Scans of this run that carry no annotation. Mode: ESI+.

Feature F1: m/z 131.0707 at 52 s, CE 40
(55.935, 100)
(84.960, 69)
(72.938, 48)
(105.935, 34)
(117.946, 30)
(90.948, 26)
(99.935, 20)
(55.946, 18)
(123.945, 11)
(71.930, 11)
(56.943, 8)
(102.970, 7)
(70.959, 7)
(74.953, 6)
(56.066, 6)
(102.948, 6)
(74.986, 5)
(91.054, 5)

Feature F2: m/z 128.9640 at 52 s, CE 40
(62.369, 100)
(126.230, 84)
(56.966, 82)
(50.861, 78)
(64.687, 71)
(57.397, 67)
(95.140, 64)

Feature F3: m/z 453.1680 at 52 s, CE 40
(453.163, 100)
(214.099, 81)
(214.060, 33)
(439.841, 21)
(300.985, 20)
(246.279, 18)
(434.991, 18)
(65.072, 16)
(300.951, 16)
(111.945, 15)
(224.254, 15)
(378.765, 15)
(180.119, 15)
(214.175, 15)
(143.176, 14)
(87.033, 14)
(214.142, 14)
(172.862, 13)

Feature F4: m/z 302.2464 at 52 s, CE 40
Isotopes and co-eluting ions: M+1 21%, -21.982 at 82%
(302.247, 100)
(220.170, 11)
(164.108, 9)
(55.055, 4)
(236.879, 4)

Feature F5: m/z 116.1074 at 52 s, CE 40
(84.960, 100)
(102.971, 10)
(56.966, 6)

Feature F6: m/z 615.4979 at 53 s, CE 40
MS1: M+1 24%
(615.494, 100)
(300.962, 29)
(397.236, 9)
(394.403, 9)
(296.360, 9)
(390.123, 9)
(353.153, 8)
(106.942, 8)
(85.897, 8)
(131.883, 8)
(140.039, 7)

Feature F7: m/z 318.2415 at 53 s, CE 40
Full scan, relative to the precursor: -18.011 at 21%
(318.241, 100)
(217.264, 61)
(218.869, 21)
(300.960, 20)
(190.873, 12)
(208.884, 10)
(116.855, 9)
(55.935, 9)
(179.866, 8)
(124.078, 8)
(57.930, 8)

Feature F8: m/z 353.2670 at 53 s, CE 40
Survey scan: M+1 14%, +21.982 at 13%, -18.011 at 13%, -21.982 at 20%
(353.268, 100)
(300.949, 21)
(300.983, 14)
(282.276, 9)
(121.833, 9)
(108.880, 8)
(58.918, 8)

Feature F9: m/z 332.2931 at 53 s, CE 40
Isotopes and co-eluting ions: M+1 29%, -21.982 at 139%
(332.292, 100)
(218.804, 63)
(314.083, 14)
(306.862, 14)

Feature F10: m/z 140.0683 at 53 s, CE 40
(125.023, 100)
(130.982, 65)
(80.945, 52)
(66.930, 37)
(71.056, 34)

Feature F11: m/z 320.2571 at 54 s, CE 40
(320.258, 100)
(217.099, 40)
(217.072, 33)
(208.884, 29)
(226.894, 21)
(206.889, 21)
(280.868, 17)
(300.950, 17)
(216.874, 15)
(300.983, 12)
(141.129, 10)
(231.267, 10)
(63.026, 9)
(71.086, 9)
(180.888, 8)

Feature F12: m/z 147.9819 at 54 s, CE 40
(103.940, 100)
(62.395, 98)
(94.296, 59)
(54.480, 55)
(64.254, 53)
(54.496, 51)

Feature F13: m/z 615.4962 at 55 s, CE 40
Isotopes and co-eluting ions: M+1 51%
(615.493, 100)
(300.966, 29)
(478.027, 11)
(452.187, 11)
(551.444, 10)
(466.914, 10)
(441.235, 9)
(415.449, 9)

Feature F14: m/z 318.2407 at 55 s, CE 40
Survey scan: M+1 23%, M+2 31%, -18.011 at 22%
(318.242, 100)
(214.200, 98)
(214.226, 52)
(218.869, 30)
(300.983, 26)
(300.942, 22)
(84.960, 12)
(208.883, 12)
(51.941, 11)
(54.011, 10)
(123.082, 10)
(72.937, 10)

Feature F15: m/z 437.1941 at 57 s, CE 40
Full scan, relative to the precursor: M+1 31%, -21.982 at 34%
(437.192, 100)
(219.090, 18)
(300.969, 5)
(396.818, 5)
(55.935, 3)

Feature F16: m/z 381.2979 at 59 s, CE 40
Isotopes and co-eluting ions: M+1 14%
(381.300, 100)
(300.950, 9)
(121.889, 7)
(218.252, 7)
(340.822, 7)
(238.916, 7)
(180.078, 7)
(175.189, 7)
(110.057, 7)

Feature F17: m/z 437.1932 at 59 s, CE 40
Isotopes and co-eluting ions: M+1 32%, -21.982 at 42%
(437.192, 100)
(214.219, 20)
(214.258, 9)
(300.977, 7)
(426.825, 5)
(214.179, 4)
(427.825, 4)
(214.136, 4)
(199.105, 4)
(85.061, 4)
(51.929, 4)

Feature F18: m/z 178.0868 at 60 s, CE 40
(132.979, 100)
(105.935, 59)
(55.935, 49)
(102.948, 41)
(159.946, 37)
(118.943, 37)
(90.948, 37)
(114.948, 36)
(123.946, 32)
(150.990, 31)
(135.945, 27)
(132.959, 27)
(96.938, 26)
(72.938, 26)
(136.953, 25)
(117.946, 22)
(74.953, 21)
(149.961, 17)

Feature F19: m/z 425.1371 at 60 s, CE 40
(425.137, 100)
(411.812, 31)
(264.874, 29)
(208.884, 28)
(300.970, 20)
(407.814, 17)
(334.936, 16)
(422.773, 15)
(341.403, 14)
(79.033, 13)
(118.032, 13)
(123.974, 12)
(214.257, 10)

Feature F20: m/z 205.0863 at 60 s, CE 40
(58.066, 100)
(190.997, 4)
(146.060, 4)

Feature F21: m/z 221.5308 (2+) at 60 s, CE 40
(58.066, 100)
(104.108, 7)
(148.076, 6)
(160.075, 6)
(74.061, 4)

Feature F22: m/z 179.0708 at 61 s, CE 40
(132.979, 100)
(150.990, 32)
(118.943, 21)
(136.953, 18)
(90.948, 18)
(102.969, 14)
(147.044, 11)
(152.107, 10)
(104.985, 10)
(84.961, 9)
(74.955, 9)
(161.060, 9)
(119.049, 7)
(104.964, 5)
(133.065, 5)
(103.941, 5)
(147.966, 4)
(91.056, 4)

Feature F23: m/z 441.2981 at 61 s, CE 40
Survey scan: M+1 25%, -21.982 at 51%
(213.765, 100)
(441.298, 41)
(300.951, 20)

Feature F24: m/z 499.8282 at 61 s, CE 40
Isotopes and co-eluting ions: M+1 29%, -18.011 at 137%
(217.187, 100)
(300.955, 24)
(485.812, 16)
(210.777, 12)

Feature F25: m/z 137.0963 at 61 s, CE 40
(106.944, 100)
(60.939, 83)
(93.936, 60)
(108.960, 44)
(59.931, 33)
(117.147, 21)

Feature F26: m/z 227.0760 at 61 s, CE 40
(183.912, 100)
(201.923, 58)
(55.935, 35)
(219.933, 13)
(130.982, 13)
(213.923, 13)
(203.939, 11)
(185.029, 10)
(144.997, 10)
(209.928, 9)
(90.977, 8)
(169.933, 8)
(168.925, 7)
(196.919, 7)
(167.070, 6)
(185.927, 5)
(186.935, 5)
(214.930, 5)

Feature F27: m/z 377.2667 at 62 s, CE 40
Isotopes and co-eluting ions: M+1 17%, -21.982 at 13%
(377.266, 100)
(300.954, 9)
(264.870, 8)
(135.169, 7)
(135.048, 7)
(84.961, 7)
(226.892, 6)
(120.974, 6)
(51.020, 6)

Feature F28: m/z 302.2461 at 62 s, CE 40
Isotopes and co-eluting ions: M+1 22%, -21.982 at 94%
(302.247, 100)
(220.168, 19)
(164.108, 7)
(208.884, 4)
(224.761, 3)
(55.935, 3)
(244.859, 3)

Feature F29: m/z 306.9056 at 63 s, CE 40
(306.906, 100)
(206.888, 92)
(215.901, 91)
(216.875, 87)
(274.879, 86)
(81.070, 81)
(98.060, 79)
(188.878, 70)
(67.055, 70)
(69.070, 64)
(256.868, 60)
(55.055, 60)
(208.883, 56)
(300.963, 40)
(95.086, 37)
(83.086, 36)
(251.204, 36)
(226.893, 31)

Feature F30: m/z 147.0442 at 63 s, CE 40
(90.948, 100)
(121.951, 57)
(117.983, 56)
(129.981, 50)
(111.964, 50)

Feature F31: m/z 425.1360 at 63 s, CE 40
(214.240, 100)
(425.135, 80)
(214.266, 38)
(300.976, 28)
(208.884, 28)
(411.809, 20)
(264.874, 17)
(407.826, 11)
(190.872, 11)
(252.315, 9)
(78.007, 8)

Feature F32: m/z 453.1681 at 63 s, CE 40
(453.165, 100)
(300.948, 47)
(421.772, 18)
(167.860, 17)
(395.818, 17)
(315.115, 16)
(93.091, 13)

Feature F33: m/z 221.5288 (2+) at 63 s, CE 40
(58.066, 100)
(104.107, 9)
(160.076, 7)
(148.076, 5)
(74.061, 4)
(192.911, 4)

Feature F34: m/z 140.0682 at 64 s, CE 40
(125.024, 100)
(130.982, 75)
(115.969, 41)

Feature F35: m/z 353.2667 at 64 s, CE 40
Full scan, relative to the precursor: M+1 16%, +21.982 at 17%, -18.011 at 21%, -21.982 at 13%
(353.268, 100)
(219.757, 57)
(300.955, 13)
(183.837, 12)
(333.205, 11)
(320.963, 11)
(128.954, 11)
(58.928, 9)

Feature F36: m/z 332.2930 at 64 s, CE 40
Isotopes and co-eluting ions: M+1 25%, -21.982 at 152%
(332.292, 100)
(300.973, 24)
(108.012, 13)
(234.079, 12)
(84.960, 11)
(135.150, 11)
(181.184, 11)

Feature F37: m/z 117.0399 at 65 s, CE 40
(84.960, 100)
(102.970, 13)
(72.938, 12)
(99.936, 9)
(117.040, 9)
(55.946, 8)
(56.965, 8)
(55.935, 7)
(88.991, 5)

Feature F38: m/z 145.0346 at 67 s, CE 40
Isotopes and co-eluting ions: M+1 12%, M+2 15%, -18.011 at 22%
(145.035, 100)
(117.040, 87)
(86.993, 40)
(99.029, 38)

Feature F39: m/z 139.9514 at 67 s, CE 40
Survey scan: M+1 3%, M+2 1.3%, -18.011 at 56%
(77.952, 100)
(121.941, 45)
(139.952, 40)
(59.941, 36)

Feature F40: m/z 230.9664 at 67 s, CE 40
(84.960, 100)
(147.014, 80)
(185.030, 72)
(129.003, 66)
(203.040, 61)
(216.951, 61)
(157.035, 45)
(161.029, 39)
(101.009, 32)
(173.029, 31)
(119.019, 27)
(213.025, 26)
(143.019, 26)
(155.019, 25)
(190.989, 24)
(189.025, 22)
(145.035, 21)
(86.993, 21)

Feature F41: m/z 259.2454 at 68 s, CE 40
(218.984, 100)
(190.989, 30)
(219.985, 24)
(200.973, 18)
(162.994, 11)
(240.952, 11)
(230.969, 9)
(172.978, 7)
(245.230, 7)
(134.999, 7)
(191.990, 6)
(240.916, 6)
(116.989, 5)
(212.958, 5)
(214.938, 5)
(201.974, 4)

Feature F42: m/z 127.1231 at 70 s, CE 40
(117.040, 100)
(68.983, 33)
(99.029, 30)
(86.993, 29)
(105.003, 14)
(118.041, 9)

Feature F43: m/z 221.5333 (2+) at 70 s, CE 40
(202.971, 100)
(192.987, 94)
(174.976, 46)
(58.066, 30)
(164.991, 23)
(203.972, 16)
(118.986, 16)
(146.981, 16)
(156.965, 16)
(193.988, 15)
(136.997, 14)
(215.432, 12)
(100.975, 11)
(234.997, 9)
(175.977, 8)
(128.970, 7)
(184.960, 7)
(165.941, 7)

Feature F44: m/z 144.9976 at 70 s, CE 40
(117.040, 100)
(68.983, 49)
(84.960, 33)
(99.029, 30)

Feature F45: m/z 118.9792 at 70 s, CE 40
(68.983, 100)
(86.993, 88)
(105.003, 26)
(101.008, 14)
(56.943, 8)
(61.905, 4)

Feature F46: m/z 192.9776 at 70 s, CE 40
(132.979, 100)
(164.991, 43)
(150.990, 27)
(105.004, 21)
(84.960, 19)
(174.976, 18)
(86.993, 18)
(147.051, 17)
(102.969, 15)
(178.984, 14)
(146.980, 13)
(178.957, 10)
(165.008, 8)
(128.969, 8)
(68.983, 7)
(118.943, 7)
(104.985, 7)
(90.948, 7)

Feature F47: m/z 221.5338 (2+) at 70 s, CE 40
(202.971, 100)
(192.987, 94)
(174.976, 43)
(58.066, 40)
(164.991, 25)
(203.972, 16)
(193.987, 15)
(146.981, 15)
(118.986, 14)
(136.996, 14)
(156.965, 14)
(100.976, 10)
(216.879, 10)
(184.960, 9)
(234.997, 8)
(206.927, 7)
(175.977, 6)
(165.942, 6)

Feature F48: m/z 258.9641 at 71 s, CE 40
(218.984, 100)
(190.989, 25)
(258.964, 24)
(200.973, 19)
(245.230, 16)
(219.985, 11)
(172.978, 10)
(240.953, 10)
(162.994, 9)
(240.916, 9)
(59.032, 7)
(230.969, 7)
(86.993, 7)
(91.058, 6)
(196.928, 6)
(212.958, 6)
(214.939, 6)
(84.960, 6)

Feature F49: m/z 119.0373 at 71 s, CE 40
(68.983, 100)
(86.993, 87)
(105.004, 38)
(56.943, 11)
(101.009, 10)
(72.938, 7)
(69.984, 6)
(90.948, 5)
(91.024, 5)
(93.867, 4)

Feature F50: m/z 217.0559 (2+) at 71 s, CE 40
(84.960, 100)
(234.961, 57)
(158.974, 19)
(188.956, 11)
(146.081, 8)
(206.966, 7)
(220.981, 7)
(176.985, 7)
(102.971, 7)
(84.081, 6)
(177.956, 6)
(160.961, 6)
(138.994, 5)

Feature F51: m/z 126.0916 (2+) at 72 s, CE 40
(117.040, 100)
(135.050, 45)
(86.993, 25)
(105.004, 25)
(68.983, 21)
(99.029, 17)
(145.035, 16)
(126.091, 6)
(219.274, 5)
(98.060, 5)
(131.055, 4)

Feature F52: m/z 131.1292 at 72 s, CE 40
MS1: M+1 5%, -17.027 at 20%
(84.960, 100)
(85.085, 57)
(55.935, 48)
(107.001, 24)
(88.991, 23)
(72.938, 21)
(90.948, 16)
(84.081, 15)
(105.935, 14)
(91.859, 11)

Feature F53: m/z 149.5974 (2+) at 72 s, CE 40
(105.935, 100)
(55.935, 68)
(123.945, 55)
(221.546, 33)
(71.930, 28)
(221.569, 28)
(72.938, 28)
(218.324, 26)
(90.948, 21)
(73.946, 15)
(216.690, 14)
(59.941, 13)
(52.388, 13)
(233.102, 12)
(68.515, 11)

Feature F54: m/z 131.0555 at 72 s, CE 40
(84.960, 100)
(85.085, 89)
(55.935, 60)
(84.081, 33)
(117.946, 24)
(107.001, 21)
(72.938, 21)
(86.087, 19)
(52.980, 15)
(53.901, 14)

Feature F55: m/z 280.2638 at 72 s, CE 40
(112.896, 100)
(122.925, 16)
(253.055, 14)
(280.263, 7)
(208.884, 7)
(248.901, 5)
(226.894, 5)
(84.960, 5)

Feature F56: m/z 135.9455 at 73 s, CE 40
(59.941, 100)
(123.562, 51)
(76.652, 39)

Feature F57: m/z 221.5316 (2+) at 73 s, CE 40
(58.066, 100)
(104.107, 13)
(192.987, 8)
(84.081, 6)
(193.159, 6)
(111.080, 5)
(148.075, 5)
(202.972, 5)
(72.045, 4)
(160.075, 4)
(153.092, 4)

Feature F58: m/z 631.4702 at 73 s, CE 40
(300.959, 100)
(587.509, 49)
(103.020, 44)
(586.128, 43)
(162.963, 38)

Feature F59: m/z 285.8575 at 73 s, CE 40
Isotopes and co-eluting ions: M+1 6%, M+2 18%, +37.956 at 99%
(122.924, 100)
(216.070, 46)
(185.093, 13)

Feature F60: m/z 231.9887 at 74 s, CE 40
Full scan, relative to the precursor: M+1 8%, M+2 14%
(231.989, 100)
(213.829, 6)
(70.065, 1)

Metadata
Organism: Triticum aestivum
Mass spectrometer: Thermo Q Exactive HF-X Orbitrap
Sample: extract: 80% methanol; material: grain; strain: Zhoumai 22; method: positive polarity, C18; chromatography: Reversed phase; Thermo Hypersil GOLD C18 (100 x 2.1mm, 1.9um); sample source: wheat grains
Dataset: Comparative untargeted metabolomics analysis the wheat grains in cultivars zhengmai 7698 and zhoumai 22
